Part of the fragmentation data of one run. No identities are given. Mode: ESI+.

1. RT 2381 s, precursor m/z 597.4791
high [over 33%]:
311.2537
mid [8 to 33%]:
597.4790	203.1772	149.1308	147.1149	145.0991	135.1149	133.0992	131.0838	123.1159	121.0998	119.0841	109.0998	107.0841	105.0682	97.1001	95.0844	93.0686	91.0532
low [up to 8%]:
396.7023	339.8592	339.3450	252.8734	237.2198	219.2103	186.9980	171.1148	99.9735

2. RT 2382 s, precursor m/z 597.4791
high [over 33%]:
311.2389
mid [8 to 33%]:
580.3008	579.4598
low [up to 8%]:
588.3329	575.3027	565.5757	552.7009	542.0626	541.3204	539.5565	537.1697	523.2839	521.2891	514.0270	511.9612	509.4662	503.2794	452.4720	450.9885	435.4776	433.3995	423.2560	337.2710	269.2252	241.2549	219.2200	203.1782	185.0459

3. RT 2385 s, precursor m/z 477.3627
high [over 33%]:
460.3243	459.2644
mid [8 to 33%]:
468.7192	460.9456	445.2765	433.0657	419.0626	415.2911	414.0445	407.4587	357.2163
low [up to 8%]:
467.7210	448.4522	441.5062	420.2221	403.2087	356.0606	351.2394	350.1345	347.2596	332.2362	323.3886	288.8863	267.2799	263.1356	247.0912	213.0886	197.0440

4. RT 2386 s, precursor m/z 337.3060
high [over 33%]:
337.3055
mid [8 to 33%]:
109.0998	97.1000	95.0844
low [up to 8%]:
265.2491	247.2381	165.1256	163.1458	161.1303	151.1459	151.1098	149.1305	147.1150	139.1098	137.1307	137.0941	135.1151	133.0993	125.0948	123.1152	123.0790	121.0996	119.0842	111.1153	111.0788	107.0841	97.0637	93.0686

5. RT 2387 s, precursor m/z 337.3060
high [over 33%]:
319.1582	265.2451
mid [8 to 33%]:
320.1547	301.2629	295.0085	291.2747	279.0601	277.1906	263.2629	245.2114	217.1277	195.0339	193.1629	177.1983	175.1197	163.1329	161.2048	151.1182	149.0730	139.0788	137.0977	125.1088	123.0602	109.1499	95.1142	83.0783
low [up to 8%]:
295.8932	249.2355

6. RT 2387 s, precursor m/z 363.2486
high [over 33%]:
363.2505	149.0211
mid [8 to 33%]:
322.8482	271.9610	251.0422	109.1001
low [up to 8%]:
307.1105	226.9980	220.0574	207.9828	169.0831

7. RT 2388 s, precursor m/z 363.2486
high [over 33%]:
247.0759
mid [8 to 33%]:
345.2538	265.1086	148.9985	99.1365
low [up to 8%]:
355.0445	346.2455	327.2994	321.2336	319.2057	306.9046	304.8860	302.9852	299.1002	289.2388	279.3217	277.9877	262.7404	261.2786	257.2007	251.2482	244.2083	241.0460	199.0949	195.1877	192.1176	177.1396	133.0947

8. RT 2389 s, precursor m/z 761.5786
high [over 33%]:
523.4629	184.0001
mid [8 to 33%]:
744.5732	743.5759	703.4221	617.1440	616.4449	522.4576	185.0567
low [up to 8%]:
702.2932	698.5281	677.3452	674.8835	621.6296	620.7476	576.6316	548.4879	547.3473	544.3439	506.2503	505.5096	504.7423	429.0428	314.2089	284.0135	283.0609	281.1009	264.1965

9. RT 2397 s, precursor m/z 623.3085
high [over 33%]:
567.2921
mid [8 to 33%]:
566.2275	511.2595
low [up to 8%]:
606.5674	605.3881	593.2850	563.1899	537.5287	534.1091	510.2320	435.1593	434.2923	433.3712	351.2888	337.2911	336.3698	335.2426	280.0896	279.1086	273.2311	272.2611	271.1902	243.2264	242.1425	241.1073	217.1203	185.0574	183.9926

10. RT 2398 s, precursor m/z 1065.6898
high [over 33%]:
1023.2017	1005.7769	985.8097	910.9730	642.8536
mid [8 to 33%]:
1047.0514	1021.0276	978.4396	884.6016	805.8628	787.6750	705.7908	460.1227	453.2660
low [up to 8%]:
1023.8757

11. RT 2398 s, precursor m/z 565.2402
high [over 33%]:
565.2387	509.1772	117.0084
mid [8 to 33%]:
453.1157	397.0550	377.0862	363.1670	321.0243	307.1049	279.1104	271.2016	223.0484	215.1397	147.0183	104.1056
low [up to 8%]:
535.2282	479.1666	335.1735	317.0901	269.0446	251.0434	243.1709	241.0587	213.1609	195.0345	165.0294	159.0785	147.1147

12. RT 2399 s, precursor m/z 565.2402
high [over 33%]:
509.1958
mid [8 to 33%]:
548.3199	547.4016	371.0958	335.2487
low [up to 8%]:
556.9351	556.1683	550.2496	549.0769	546.6268	535.3230	529.3593	510.1903	507.2071	505.4033	504.5422	481.2413	480.1886	467.3764	453.1661	439.2945	423.9542	363.1478	355.2404	278.9216	271.2907	241.3019	215.1529

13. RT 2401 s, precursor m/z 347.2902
high [over 33%]:
315.2067	297.2242	263.2406	249.1307	205.1547
mid [8 to 33%]:
329.2803	291.2539	287.2621	277.2844	273.2564	265.2285	251.2138	235.1295	231.1409	221.1691	219.2283	217.2036	191.0765	177.1837	163.0565	151.0610	149.0890	137.0626	135.1212	120.9914
low [up to 8%]:
203.1831	195.1703	123.0912

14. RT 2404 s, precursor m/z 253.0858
high [over 33%]:
229.9202	195.0330	168.9815	116.9663	108.9250
mid [8 to 33%]:
239.9146	211.0264	192.9999	150.9534	132.9610	126.9353
low [up to 8%]:
235.2001	235.1618	235.1388	235.1266	209.0549	202.9507	197.1147	196.1655	161.1542	150.9709	123.1156	123.0790	113.0566	109.0994	95.0843

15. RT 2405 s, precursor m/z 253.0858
high [over 33%]:
235.2214	211.0444	194.9836
mid [8 to 33%]:
217.1823	192.9758	169.0227	59.0555
low [up to 8%]:
238.2669	236.1715	226.2534	225.1892	211.9948	209.0560	208.1707	197.2060	196.2150	181.1512	179.2036	177.0557	175.1663	163.1267	157.0859	155.0450	153.0585	139.1136	137.1081	135.0079	83.0902

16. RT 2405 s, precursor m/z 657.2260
high [over 33%]:
274.0880	138.0529
mid [8 to 33%]:
292.0986	204.0835	197.0415	186.0736	168.0632	167.0312	144.0635	126.0532	121.0265
low [up to 8%]:
517.2811	511.1545	450.4193	324.1251	256.0781	238.0674	232.0770	215.0523	214.0675	196.0575	179.0301	178.0497	166.0460	151.0371	109.0991	98.0589	96.0427

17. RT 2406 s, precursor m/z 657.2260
high [over 33%]:
366.1207	292.0301	274.0111	204.0409
mid [8 to 33%]:
597.2997	454.2291
low [up to 8%]:
640.4767	639.4772	638.4210	612.9256	598.8456	572.2164	559.4606	537.5271	533.4512	527.4424	507.7014	483.5840	467.3178	453.5407	357.0995	354.8599	311.3135	256.1578	196.9376	186.0559	167.9834	137.9562

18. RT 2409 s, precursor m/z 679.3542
high [over 33%]:
662.5034	661.5770	388.1073	183.9723
mid [8 to 33%]:
660.7057	657.2405	644.3661	643.4427	637.3036	635.4734	631.9410	621.3538	618.9808	594.2178	581.5045	537.3743	494.1588	483.4511	467.2912	380.3981	359.3039	186.0612	184.9872
low [up to 8%]:
647.4847	587.6553	585.6940	412.2410	391.0054

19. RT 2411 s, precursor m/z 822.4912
high [over 33%]:
822.4903	604.3267	386.1629
mid [8 to 33%]:
184.0705
low [up to 8%]:
639.4871	343.1590	219.1709

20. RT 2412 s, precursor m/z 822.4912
high [over 33%]:
604.3568
mid [8 to 33%]:
386.1281
low [up to 8%]:
804.2076	793.2189	763.5923	605.5703

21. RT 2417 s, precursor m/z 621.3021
high [over 33%]:
565.2753
mid [8 to 33%]:
509.2216
low [up to 8%]:
591.3178	453.2383	433.1696	377.0800	363.2186	335.1646	321.0233	271.2927	241.1896

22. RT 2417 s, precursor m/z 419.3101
high [over 33%]:
275.0453	127.0483
mid [8 to 33%]:
293.1167	85.0958
low [up to 8%]:
401.2793	289.1716	261.0619	148.9458	141.0544	113.1406	71.0672

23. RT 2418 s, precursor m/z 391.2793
high [over 33%]:
279.0676	148.9508
mid [8 to 33%]:
261.0667	166.9702	113.0487
low [up to 8%]:
374.2549	373.3827	251.0886

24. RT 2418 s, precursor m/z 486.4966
high [over 33%]:
486.4958
mid [8 to 33%]:
394.4347
low [up to 8%]:
395.4387	240.2650	212.2341	91.0531

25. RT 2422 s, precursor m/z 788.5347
high [over 33%]:
788.5321	771.6444	770.4915	729.1736	603.5873	513.4640	485.3849	327.2742	299.2806	183.9883
mid [8 to 33%]:
772.6099	763.2631	760.9902	757.2340	753.4457	745.4456	730.5905	729.9525	690.5908	656.9464	532.4598
low [up to 8%]:
732.4695	710.4574	688.2852	647.6331	641.5208	632.5236	507.2559

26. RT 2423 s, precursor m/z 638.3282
high [over 33%]:
582.2374
mid [8 to 33%]:
581.2287	526.1757
low [up to 8%]:
558.9677	525.1650	430.3362	430.2128	394.0823	393.0781	380.8131	378.8006	368.9401	315.8952	311.2968	285.9340	236.0995	209.8236	178.0886	160.0455	129.9692	109.0805	97.1271

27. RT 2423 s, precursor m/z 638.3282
high [over 33%]:
621.2573	582.2744
mid [8 to 33%]:
581.4576
low [up to 8%]:
629.5457	622.1176	610.7592	608.0815	597.7364	593.5200	592.4554	583.3291	578.3595	576.0884	553.2808	526.3029	524.1194	453.4312	425.4048	362.3409	283.2929

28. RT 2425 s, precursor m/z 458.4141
high [over 33%]:
458.4142	325.3058	174.1464
mid [8 to 33%]:
116.1055
low [up to 8%]:
440.4036	315.1776	192.1568	156.1361	98.0952

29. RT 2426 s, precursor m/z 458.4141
high [over 33%]:
458.4156	325.3595	174.1274
mid [8 to 33%]:
441.2861	440.2897
low [up to 8%]:
450.1328	445.2214	423.1810	422.3483	416.9363	400.1373	399.2942	398.0871	388.8017	386.7209	373.7495	373.0849	368.1831	326.2911	320.1937	309.0566	270.2082	156.1502	132.0277	98.1274

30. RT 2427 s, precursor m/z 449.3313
high [over 33%]:
431.3756	393.1864
mid [8 to 33%]:
440.3737	433.1756	432.4409	421.3832	413.3787	407.3658	392.4568	391.3509	390.7477	389.1469	388.2317	373.3056	283.1529	259.2740	109.0910
low [up to 8%]:
419.0988	357.1909	341.2766	337.2560	323.1514	321.2115	312.1403	289.9458	277.0382	243.0879	234.1760

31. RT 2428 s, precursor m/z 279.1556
high [over 33%]:
261.1840	205.0031
mid [8 to 33%]:
243.2493	167.0756	148.9941
low [up to 8%]:
262.1825	247.1019	237.1638	233.1576	231.1782	223.0472	221.1338	219.0276	195.2171	191.2341	190.0805	182.1246	181.1800	165.1487	150.9958	143.9427	139.0934	136.1446	124.0756	95.9775

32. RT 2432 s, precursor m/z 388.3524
high [over 33%]:
388.3520	122.0947	105.0685
low [up to 8%]:
296.3269	284.2917	109.0996	95.0843

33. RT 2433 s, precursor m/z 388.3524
high [over 33%]:
371.2117	122.0248	105.0571
mid [8 to 33%]:
370.1820	327.8549
low [up to 8%]:
359.9080	356.1886	353.2564	352.3639	346.3536	344.1170	343.1706	331.1508	311.2100	303.0578	283.3466	255.8738	224.2456	216.1433	169.0199	128.0806	122.9369

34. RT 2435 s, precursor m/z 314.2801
high [over 33%]:
297.1068
mid [8 to 33%]:
298.0110	296.1855	280.1676	279.0889	272.3052	270.1137	256.3137	254.1338	240.2360	226.8329	218.1062	206.1976	174.1708	159.1199	151.1888	149.9998	111.0174
low [up to 8%]:
287.3294	273.1768	271.2567	255.1153	252.1059	246.2893	233.8516	205.0438	169.0901	91.0655

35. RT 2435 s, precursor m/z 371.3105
high [over 33%]:
195.0331
mid [8 to 33%]:
329.0024	310.9924	116.9664
low [up to 8%]:
355.0641	353.0389	294.9985	285.0050	268.9459	268.2610	252.9516	192.8944	161.0281	159.0126	129.0529	118.9821	111.0425	101.0582

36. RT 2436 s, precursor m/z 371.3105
high [over 33%]:
328.9953	259.1528
mid [8 to 33%]:
355.0959	353.2602	241.0853	195.0610	147.0061	128.9872
low [up to 8%]:
354.2231	339.3537	336.2761	330.0281	314.2159	313.2503	311.0276	295.0396	283.2378	271.0940	268.2786	257.9426	253.1146	227.1205	203.1192	111.0377

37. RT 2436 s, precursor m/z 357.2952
high [over 33%]:
316.8535	227.9217	115.0373
mid [8 to 33%]:
326.8491	287.0026	267.9633	237.9178
low [up to 8%]:
317.8578	286.8083	279.9537	276.8126	265.9381	117.0396	99.9357

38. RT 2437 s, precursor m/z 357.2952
high [over 33%]:
245.1301
mid [8 to 33%]:
340.2186	339.1988	227.1485	133.0098	115.0164
low [up to 8%]:
348.7444	325.3019	314.1204	313.2137	311.3227	300.2544	297.0876	283.2674	281.3117	280.1811	279.1438	269.1076	267.1353	254.2014	243.1460	242.1750	228.1927	209.2041	203.1713	201.0536	199.0023	177.1867

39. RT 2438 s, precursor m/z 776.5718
high [over 33%]:
758.5957	184.0726
mid [8 to 33%]:
759.6141	717.4313	716.3046	678.8658	644.5475	634.8991	593.4595	591.5468	427.2838	339.1091	185.0135
low [up to 8%]:
751.5376	746.3792	733.3806	731.8245	719.5559	688.6365	673.4080	608.7032	597.7126	589.0093	571.4220	562.4125	546.5264	540.0220	277.2784

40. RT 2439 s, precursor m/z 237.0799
high [over 33%]:
195.0334	116.9666
mid [8 to 33%]:
134.9768
low [up to 8%]:
237.0802	227.9221	152.9871

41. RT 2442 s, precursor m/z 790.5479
high [over 33%]:
790.5493	773.6328	731.6266	605.5215
mid [8 to 33%]:
772.7292	761.0165	747.6268	730.3711	727.4583	706.6688	705.0341	703.4358	654.7147	606.8282	591.5391	527.6244	483.1666	462.4400	444.4647	433.2748	413.3495	184.0677
low [up to 8%]:
665.4406	636.8011	625.4950	590.4828	436.3327	201.1143

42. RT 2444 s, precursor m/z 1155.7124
high [over 33%]:
1146.6857	1139.6388	1137.4888	1131.7260	1119.0132	1097.7225	1096.4934	1073.7427	1069.7250	843.2124	763.2804	676.8695
mid [8 to 33%]:
1113.2335	1099.3374	1070.6005	972.7794	967.3706	936.9622	888.8181	885.5762	852.6921	831.5128	752.3728	578.2039	555.4792	501.5285	477.2135	433.0050

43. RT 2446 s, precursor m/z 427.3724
high [over 33%]:
129.0529	111.0425	101.0584
low [up to 8%]:
409.2688	404.1618	362.8640	281.0656	269.2050	265.0698	255.1651	239.2157	228.9980	213.0047	181.0824	165.0888	158.8016	156.8886	147.0622	140.0184	114.0128

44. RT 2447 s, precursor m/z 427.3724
high [over 33%]:
269.0938
mid [8 to 33%]:
409.3599	287.1289	128.9975
low [up to 8%]:
410.3105	391.2022	369.1978	367.1544	315.2628	251.1522	239.2632	141.0379	110.9968

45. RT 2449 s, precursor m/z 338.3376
high [over 33%]:
338.3412	321.3077
mid [8 to 33%]:
303.3170
low [up to 8%]:
322.1063	320.3089	302.3075	292.1705	282.2664	280.2245	279.1649	278.2784	268.3349	254.2625	251.2488	247.2571	240.2362	226.2062	212.2010	209.1953	198.1952	184.1712	170.1553	167.1221	165.1829	149.0884	139.1683	135.1630	114.0818

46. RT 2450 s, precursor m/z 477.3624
high [over 33%]:
460.3648	459.4201	417.2789
mid [8 to 33%]:
445.3287	436.5166	431.6783	419.1877	418.3866	401.3363	391.9590	390.1412	383.3571	357.3615
low [up to 8%]:
468.9061	468.2945	461.6921	454.7418	435.1783	421.2077	395.2203	359.1476	358.2788	351.2967	331.1047	327.1816	321.2089	195.1490	191.1012

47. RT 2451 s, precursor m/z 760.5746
high [over 33%]:
184.0049
mid [8 to 33%]:
743.5457	742.5377	522.4863
low [up to 8%]:
752.1281	723.1650	702.7189	701.8829	700.7501	699.9888	676.3273	675.2738	619.6906	586.6203	575.4839	547.3063	505.2566	504.4310	503.4453	496.3872	494.4097	478.3269	431.2282	430.1483	283.0613	282.1131	281.0341	185.0884

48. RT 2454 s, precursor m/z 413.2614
high [over 33%]:
395.3236	301.1812
mid [8 to 33%]:
396.3215	355.1582	353.1471	313.2448	273.2975	269.2620	255.1676
low [up to 8%]:
403.9466	384.2638	382.6906	377.1838	372.1166	371.1782	357.2561	356.1334	339.3415	331.2346	308.7389	287.2977	281.1283	268.2502	253.2761	219.1541	218.0988	171.0686	129.0663

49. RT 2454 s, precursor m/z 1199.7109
high [over 33%]:
886.6031	337.0641	336.0614
mid [8 to 33%]:
885.5986	338.0669
low [up to 8%]:
1185.9634	1139.1222	1094.0209	781.9420	479.5221	466.6857	406.1898	319.7360	98.0000

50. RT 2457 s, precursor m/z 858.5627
high [over 33%]:
849.8545	842.3892	841.4723	840.4476	836.6268	830.9163	822.6465	816.1711	814.6610	800.5068	799.5671	798.3467	795.3792	773.4034	771.5345	673.5818	183.9656
mid [8 to 33%]:
828.4850	826.5299	816.9266	784.6200	775.8390	772.3727	743.2229	674.4412	447.8510	313.2889	192.9183

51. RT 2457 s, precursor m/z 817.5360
high [over 33%]:
184.0704
mid [8 to 33%]:
479.2067	459.2404	457.2154	431.2065	283.0139	185.0742
low [up to 8%]:
740.5088	733.4330	632.2300	601.5154	507.2424	491.0541	407.2502	360.2488	335.7725	261.2820	252.8244	188.8305	171.1754	170.0372	140.8585	97.8679

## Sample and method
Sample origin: Homo sapiens
Acquired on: LTQ Orbitrap Velos
Method: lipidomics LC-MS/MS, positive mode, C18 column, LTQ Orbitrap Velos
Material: cultured lung cells, lipid extract
Time: 0 h
Strain: Calu-3
Treatment: mock infection
Extract: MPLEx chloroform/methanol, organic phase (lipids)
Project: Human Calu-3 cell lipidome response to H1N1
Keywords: omics, lipidomics, H7N9
